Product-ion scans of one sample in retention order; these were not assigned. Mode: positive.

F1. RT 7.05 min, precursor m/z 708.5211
strong (>30%): 439.201 495.264 551.331 607.397 608.386
medium (5-30%): 116.989 158.964 184.894 193.088 212.970 229.181 245.017 251.051 259.165 311.145 327.088 348.186 368.353 378.259 383.146 384.161 408.201 425.158 439.025 440.204 443.293 496.267 497.285 517.506 552.325 562.365 609.404 647.411 661.428 663.445 664.456

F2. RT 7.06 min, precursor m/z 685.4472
strong (>30%): 69.044 148.109 158.012 171.063 199.226 274.148 290.181 384.138 385.139 412.496 428.300 437.222 439.194 440.201 441.211 452.764 495.245 497.279 518.730 556.116 575.220 588.871 597.713 609.399 627.554 636.405 657.439 662.720 663.166 668.297 672.816 676.393 677.853 681.400 683.433

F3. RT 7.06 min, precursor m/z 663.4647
strong (>30%): 383.141 439.205 495.266 551.327
medium (5-30%): 147.116 308.106 327.077 384.143 440.208 496.269 497.270 552.329 553.335 554.328 607.388 608.392
weak (<5%): 91.914 108.935 133.112 161.130 206.071 211.095 251.047 273.980 284.983 307.107 328.083 347.359 369.236 370.956 394.344 431.283 441.207 494.226 609.381 616.722

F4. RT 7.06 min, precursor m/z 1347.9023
strong (>30%): 685.435 686.439
medium (5-30%): 687.438
weak (<5%): 496.268 663.450 664.451 676.496 685.073 685.774 686.117 688.443 704.444 726.497

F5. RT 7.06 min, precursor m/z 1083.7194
strong (>30%): 421.257
medium (5-30%): 153.056 171.068 422.259 423.264 685.434
weak (<5%): 125.056 135.043 143.150 154.057 172.068 184.891 227.128 228.142 249.109 304.282 309.134 361.238 362.246 391.692 419.272 422.175 424.268 425.271 686.451

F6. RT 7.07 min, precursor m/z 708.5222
strong (>30%): 383.140 439.200 495.263 551.331 607.394 608.398
medium (5-30%): 119.085 127.967 171.105 180.878 211.093 213.087 257.922 265.271 282.984 286.083 307.116 308.131 365.141 375.701 377.060 379.848 384.144 417.226 440.217 489.173 496.247 496.273 500.796 517.403 552.338 608.392 663.432 664.470 674.970 705.449

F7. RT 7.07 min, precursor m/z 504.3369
strong (>30%): 151.075 181.123 197.089 236.128 393.216 467.334 501.378 504.332
medium (5-30%): 57.012 105.067 106.077 109.089 122.028 132.079 133.066 135.074 159.087 161.059 175.029 179.076 181.830 200.154 207.924 236.822 268.187 276.112 301.100 326.109 332.171 333.348 353.225 390.166 392.203 458.188 501.343 502.309

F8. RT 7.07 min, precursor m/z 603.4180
strong (>30%): 431.262 603.409
medium (5-30%): 107.055 153.048 170.070 184.883 202.037 205.129 211.093 233.073 235.098 239.091 267.190 277.215 279.080 279.992 325.197 340.163 345.262 364.772 375.235 377.234 397.270 409.276 411.284 421.259 461.291 485.097 522.400 534.321 538.400 544.353 546.340 555.370 601.036 601.734

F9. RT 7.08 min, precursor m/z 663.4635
strong (>30%): 327.079 383.142 439.204 440.206 495.266 551.329
medium (5-30%): 147.117 251.049 307.106 328.082 363.174 384.146 385.147 441.206 496.269 497.264 552.335 607.389 608.393
weak (<5%): 184.777 189.112 191.030 249.104 252.052 259.830 289.250 308.102 324.812 327.159 365.167 368.888 388.030 438.898 460.919 553.410 609.410

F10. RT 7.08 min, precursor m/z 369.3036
strong (>30%): 369.299
medium (5-30%): 86.103 112.905 160.849 173.018 175.124 241.742 256.100 282.271 298.220 303.300 336.797 352.257 353.322
weak (<5%): 182.792 184.880 284.304

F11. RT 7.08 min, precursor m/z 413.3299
strong (>30%): 153.056 413.327
medium (5-30%): 97.063 107.047 125.054 126.064 147.117 148.129 171.008 171.063 189.036 197.978 216.189 222.093 255.295 269.032 269.168 287.035 293.079 294.222 300.234 307.087 339.410 345.184 366.416 366.980 369.259 372.099 389.721 393.119 396.413 411.300
weak (<5%): 314.363

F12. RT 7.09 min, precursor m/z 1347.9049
strong (>30%): 685.437 686.439
medium (5-30%): 687.442
weak (<5%): 486.425 517.348 552.317 607.395 608.403 664.460 665.444 686.563 688.449 690.144 704.457

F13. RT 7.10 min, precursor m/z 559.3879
strong (>30%): 559.382
medium (5-30%): 105.030 154.950 167.111 217.162 223.076 251.070 259.946 279.126 280.885 293.175 300.906 356.397 357.194 366.450 373.359 404.278 409.368 429.033 430.733 443.294 447.191 448.227 511.245 513.413 514.744 519.264 521.562 529.459 541.373 541.443 543.102 555.754 556.369 557.406 557.485

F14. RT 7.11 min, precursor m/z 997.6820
strong (>30%): 335.219 685.435 686.439
medium (5-30%): 336.222 687.442
weak (<5%): 224.104 255.978 332.326 333.016 337.173 369.921 504.696 550.319 685.325 687.138 688.442 703.442 704.460

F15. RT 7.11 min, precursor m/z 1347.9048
strong (>30%): 685.435 686.436
medium (5-30%): 687.437
weak (<5%): 395.811 495.264 553.784 656.120 663.453 664.464 665.469 670.004 685.975 686.136 686.569 686.758 688.064 688.448 689.609 691.810 703.446 726.486

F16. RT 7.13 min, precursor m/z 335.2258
strong (>30%): 168.029
medium (5-30%): 47.940 55.936 55.979 121.023 122.026 124.042 140.034 140.055 143.052 146.106 149.024 150.024 152.114 162.005 165.917 167.093 167.984 169.031 169.052 170.028 171.120 172.126 184.020 196.111 199.974 210.875 223.085 224.085 224.128 228.038 232.926 234.161 237.171 248.098 290.865

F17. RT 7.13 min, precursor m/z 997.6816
strong (>30%): 685.435 686.438
medium (5-30%): 335.219 687.441
weak (<5%): 336.222 337.221 688.438 703.438

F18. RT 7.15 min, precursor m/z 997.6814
strong (>30%): 685.437 686.438
medium (5-30%): 335.219 687.439
weak (<5%): 192.173 223.090 336.219 337.234 339.247 477.072 495.273 551.332 663.433 686.354 688.445 689.441

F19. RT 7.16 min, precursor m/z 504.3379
strong (>30%): 162.129 190.122 191.110 208.129 216.098 218.117 236.131 254.143 330.160 332.181 388.247 444.308 445.310 504.331
medium (5-30%): 68.090 91.125 121.099 138.053 145.117 157.098 159.115 162.093 163.115 191.132 209.118 219.022 238.140 297.275 303.163 304.160 305.174 333.188 377.698 387.081 392.207 422.274

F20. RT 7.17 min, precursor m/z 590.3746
strong (>30%): 268.109 283.128 530.348 531.337
medium (5-30%): 61.012 65.933 74.975 106.075 144.987 152.101 161.137 164.073 165.095 171.873 216.139 224.959 227.131 234.156 237.064 245.135 252.119 260.119 266.122 269.113 279.146 280.168 284.140 300.126 307.198 314.101 361.169 407.374 470.327 528.339 546.432 588.426

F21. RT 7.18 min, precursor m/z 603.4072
strong (>30%): 97.102 136.051 138.057 169.051 169.092 187.084 190.118 205.137 207.129 222.167 223.141 233.924 235.118 250.105 262.119 269.148 276.164 305.146 308.249 330.815 350.153 352.832 361.206 438.312 441.279 491.270 521.388 522.411 523.408 543.374 544.366 545.385 563.687 601.339 601.375 601.391

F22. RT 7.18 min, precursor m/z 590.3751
strong (>30%): 268.110 283.131
medium (5-30%): 153.090 182.896 184.888 185.883 197.091 203.027 207.135 216.133 221.071 234.152 242.122 244.142 262.145 266.130 269.112 279.083 282.127 283.177 284.139 303.137 314.098 319.059 321.195 332.181 333.140 358.191 375.303 418.332 421.178 422.265 530.345 545.367 547.372 587.522

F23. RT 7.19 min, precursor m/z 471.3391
strong (>30%): 95.085 98.093 136.079 147.976 158.107 166.091 175.079 181.162 184.893 186.885 189.148 200.875 218.804 233.191 244.114 245.232 254.208 263.991 267.105 291.884 351.110 372.278 373.266 418.828 446.017 454.174 469.357 469.525
medium (5-30%): 157.067 467.401 468.154 469.477

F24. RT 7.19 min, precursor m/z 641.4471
strong (>30%): 100.078 183.101 243.105 263.090 280.768 283.254 296.225 324.206 359.144 363.852 371.143 394.157 420.276 430.257 430.369 456.340 481.302 509.405 524.337 541.733 542.276 543.388 549.096 555.865 571.344 590.377 601.591 603.452 618.402 638.544 639.386 639.424 639.530 639.610

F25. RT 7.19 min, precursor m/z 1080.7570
strong (>30%): 416.277 418.292 419.294 685.429 686.432
medium (5-30%): 171.062 304.934 305.157 311.121 321.167 339.252 342.806 355.795 378.731 390.241 393.241 396.428 413.279 413.332 414.314 414.415 415.304 416.392 417.283 417.346 420.292 421.251 423.309 439.083 450.779 481.407 575.839 591.620 595.281 686.705 772.461

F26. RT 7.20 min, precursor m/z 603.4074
strong (>30%): 47.073 99.048 139.121 144.078 169.102 185.113 197.124 213.138 220.140 221.080 223.142 234.143 235.042 241.927 251.145 269.145 275.883 305.206 314.179 329.131 331.184 332.758 354.209 360.250 375.319 409.267 437.346 510.781 521.403 523.408 543.161 543.377 544.403 547.344 557.471 564.552

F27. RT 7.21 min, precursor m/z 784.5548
strong (>30%): 122.095 123.095 124.083 439.188 607.375 685.433 686.440
medium (5-30%): 55.027 92.049 106.067 120.059 186.149 197.837 240.894 257.139 269.867 307.090 335.232 342.158 365.189 383.124 394.972 439.254 452.285 473.770 495.275 496.276 516.338 551.308 552.356 571.325 655.855 667.471 686.433 721.479 764.506

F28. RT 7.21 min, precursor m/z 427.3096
strong (>30%): 149.046 150.088 163.152 165.051 185.113 186.124 188.071 196.106 196.133 199.212 211.020 220.098 240.169 280.168 301.106 311.029 311.279 316.080 319.354 319.717 352.383 369.255 378.255 385.244
medium (5-30%): 320.214 356.836

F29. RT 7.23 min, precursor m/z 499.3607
strong (>30%): 335.222 499.356
medium (5-30%): 113.062 124.099 137.061 149.092 165.115 176.076 178.089 181.087 181.132 198.140 209.776 215.020 241.865 251.168 257.950 257.989 265.887 290.882 315.182 318.175 330.155 333.311 336.232 336.268 355.338 386.236 390.193 398.306 442.230 442.276 442.305 479.253 482.465 497.439

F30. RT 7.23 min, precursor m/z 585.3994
strong (>30%): 149.070 152.957 161.117 171.065 200.103 217.126 219.175 224.103 228.167 233.082 242.131 246.140 261.102 265.789 275.045 281.175 303.962 304.157 312.084 314.176 317.181 318.192 332.177 335.209 343.098 353.696 362.237 364.190 371.155 371.281 421.260 422.258 526.375 527.382 582.368 582.867

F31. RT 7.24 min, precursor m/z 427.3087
strong (>30%): 113.062 121.104 133.982 147.118 148.115 157.025 158.994 161.069 177.113 202.965 206.048 223.120 234.076 295.209 307.135 308.899 312.298 318.158 319.956 352.141 367.399 371.204 384.208 384.243 386.259 412.289 422.159 424.407 425.302 425.466 427.306
medium (5-30%): 314.232 327.144 385.251 392.251

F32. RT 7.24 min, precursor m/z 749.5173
strong (>30%): 709.385 710.384 711.380
medium (5-30%): 145.102 184.894 192.140 207.115 258.005 265.206 272.953 276.923 281.963 333.053 367.262 383.697 387.210 464.232 488.191 495.288 533.262 572.222 613.291 619.190 637.288 652.516 685.303 685.429 686.435 693.341 695.340 696.341 711.119 711.273 712.378 713.387 746.835

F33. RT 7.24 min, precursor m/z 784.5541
strong (>30%): 117.028 122.096 123.095 439.203 496.270 551.339
medium (5-30%): 107.073 124.090 153.045 173.070 242.993 250.178 280.191 287.083 301.141 307.994 363.097 376.272 390.299 441.836 449.298 449.411 452.285 466.361 495.271 523.399 553.340 554.239 584.242 593.157 643.069 646.890 686.441 688.469 727.449 781.535

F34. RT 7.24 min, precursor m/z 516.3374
strong (>30%): 123.043 147.121 202.122 230.121 248.131 261.107 266.140 275.167 400.241 405.225 456.310 516.331
medium (5-30%): 105.071 107.083 120.055 131.002 132.083 147.082 174.117 175.118 180.111 207.063 220.127 225.081 249.030 249.132 278.837 303.179 304.151 317.188 323.204 344.180 389.230 455.831 477.325 496.489

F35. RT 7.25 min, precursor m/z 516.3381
strong (>30%): 147.112 175.112 202.124 220.136 248.127 266.138 344.182 405.232 456.304
medium (5-30%): 60.899 105.073 105.899 117.065 123.063 135.059 149.065 157.104 159.120 174.125 180.044 190.121 194.781 205.126 212.068 219.965 221.071 221.154 225.048 233.252 250.135 261.103 275.173 304.158 345.187 404.202 409.799

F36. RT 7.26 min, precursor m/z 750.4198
strong (>30%): 685.433 693.342 694.345 709.377 710.377 711.372 712.386
medium (5-30%): 215.139 225.066 238.816 251.101 291.069 329.134 343.050 350.127 387.208 404.266 409.255 431.303 450.420 489.308 495.248 497.500 508.795 549.455 582.180 638.187 653.301 655.317 686.442 687.446 695.331 708.504 709.299 747.489 748.510

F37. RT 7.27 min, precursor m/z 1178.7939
strong (>30%): 516.327 517.333
medium (5-30%): 248.128 518.335 519.310
weak (<5%): 149.062 175.119 220.134 243.943 249.137 259.190 266.141 274.780 289.756 320.276 404.207 406.462 408.056 423.198 429.201 456.306 457.191 457.320 481.861 495.234 495.265 495.310 505.595 513.335 514.301 515.517 517.035 520.317 521.307 685.431 686.429

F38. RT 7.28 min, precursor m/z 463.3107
strong (>30%): 463.308
medium (5-30%): 77.022 170.119 171.057 177.110 179.089 195.034 219.131 219.205 225.060 227.017 228.143 248.902 252.295 256.998 258.155 265.082 273.255 286.230 297.223 311.198 322.131 333.005 333.151 333.176 345.335 351.179 352.182 353.176 383.082 385.262 427.323 442.405 460.393 461.302 461.317

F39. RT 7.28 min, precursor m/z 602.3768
strong (>30%): 145.066 201.128 228.138 246.150 256.133 274.143 292.155 370.200 430.220 542.345 543.346
medium (5-30%): 121.064 141.157 151.043 169.113 172.121 173.061 174.124 176.079 184.128 187.131 200.141 202.132 219.139 226.241 230.155 234.122 247.135 247.147 293.151 303.050 310.170 317.178 470.099 482.319 517.369

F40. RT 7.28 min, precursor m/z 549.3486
strong (>30%): 190.060 190.114 190.132 225.074 265.071 325.095 377.196 378.198 437.214 438.210 489.316 490.322 491.325
medium (5-30%): 72.928 146.068 151.165 155.085 161.099 162.063 172.111 189.060 189.131 199.110 207.070 235.144 258.152 290.841 322.157 379.196 392.244 425.802 437.866 445.319 532.192 547.319 547.832

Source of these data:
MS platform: maXis
Sample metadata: extract: methanol; dose: 10 µM; run type: standard
Project: NIH Pharmacologically Active Library
Accession: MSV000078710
